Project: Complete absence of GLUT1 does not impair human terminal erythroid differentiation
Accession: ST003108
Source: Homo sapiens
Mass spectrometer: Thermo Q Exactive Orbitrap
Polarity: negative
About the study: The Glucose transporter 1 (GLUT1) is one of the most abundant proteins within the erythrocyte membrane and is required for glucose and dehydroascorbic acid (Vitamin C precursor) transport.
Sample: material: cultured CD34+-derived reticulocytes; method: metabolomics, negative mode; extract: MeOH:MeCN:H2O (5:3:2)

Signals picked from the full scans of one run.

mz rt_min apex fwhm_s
224.819 0.61 2.8e5 1
294.803 0.61 2.5e5 1
368.757 0.61 1.6e5 1
168.856 0.61 1.5e5 1
228.813 0.61 1.5e5 1
166.859 0.61 1.3e5 1
296.801 0.61 1.2e5 2
448.004 0.61 9.8e4 1
287.052 0.61 9.8e4 1
366.759 0.61 9.0e4 2
260.979 0.61 7.7e4 1
306.076 0.62 3.1e6 2
145.061 0.62 2.1e6 2
328.058 0.62 1.0e6 2
292.845 0.62 6.4e5 1
355.005 0.62 6.1e5 2
203.020 0.62 6.1e5 2
410.967 0.62 5.6e5 1
412.964 0.62 5.4e5 1
290.848 0.62 5.0e5 1
220.870 0.62 4.9e5 1
218.873 0.62 4.7e5 1
160.914 0.62 4.4e5 1
302.874 0.62 4.4e5 1
232.889 0.62 4.0e5 1
386.017 0.62 3.8e5 1
470.923 0.62 3.7e5 1
300.877 0.62 3.5e5 1
314.893 0.62 3.4e5 1
234.886 0.62 3.4e5 1
294.842 0.62 3.0e5 1
316.890 0.62 2.9e5 1
228.902 0.62 2.8e5 1
146.982 0.62 2.8e5 1
286.861 0.62 2.7e5 1
468.926 0.62 2.7e5 1
162.911 0.62 2.4e5 2
288.858 0.62 2.2e5 1
230.899 0.62 2.2e5 1
164.956 0.62 2.2e5 2
174.930 0.62 2.2e5 1
426.941 0.62 2.1e5 1
428.938 0.62 2.0e5 1
176.927 0.62 2.0e5 1
414.961 0.62 1.8e5 1
443.975 0.62 1.8e5 1
244.897 0.62 1.8e5 2
472.920 0.62 1.7e5 1
486.896 0.62 1.7e5 1
205.017 0.62 1.7e5 2
528.881 0.62 1.7e5 1
304.871 0.62 1.5e5 1
222.868 0.62 1.4e5 2
377.085 0.62 1.3e5 2
79.955 0.62 1.3e5 3
318.848 0.62 1.2e5 1
161.993 0.62 9.8e4 2
302.856 0.62 9.7e4 1
236.883 0.62 9.4e4 2
332.864 0.62 9.1e4 1
275.054 0.62 8.9e4 1
344.032 0.62 8.4e4 1
378.893 0.62 8.3e4 1
193.064 0.62 8.1e4 1
214.048 0.62 7.9e4 3
237.091 0.62 6.4e7 2
215.032 0.62 3.7e7 2
89.023 0.62 8.1e6 2
295.050 0.62 8.1e6 2
116.971 0.62 4.4e6 2
102.955 0.62 3.7e6 2
71.012 0.62 2.3e6 2
104.952 0.62 1.3e6 2
417.155 0.62 1.2e6 1
225.061 0.62 9.5e5 2
118.049 0.62 7.1e5 1
353.009 0.62 7.0e5 2
85.028 0.62 6.2e5 2
131.034 0.62 5.5e5 2
311.024 0.62 5.4e5 2
74.023 0.62 4.8e5 2
149.044 0.62 4.7e5 2
238.089 0.62 4.0e5 1
242.918 0.62 3.7e5 1
198.975 0.62 3.1e5 2
184.959 0.62 2.9e5 2
256.934 0.62 2.7e5 2
420.996 0.62 2.6e5 1
104.034 0.62 2.5e5 3
324.921 0.62 2.5e5 2
176.008 0.62 2.4e5 1
145.998 0.62 2.3e5 2
313.021 0.62 2.2e5 2
244.915 0.62 2.2e5 1
170.943 0.62 2.1e5 4
131.982 0.62 1.9e5 2
258.931 0.62 1.8e5 1
310.906 0.62 1.6e5 2
348.121 0.62 1.6e5 1
368.983 0.62 1.5e5 1
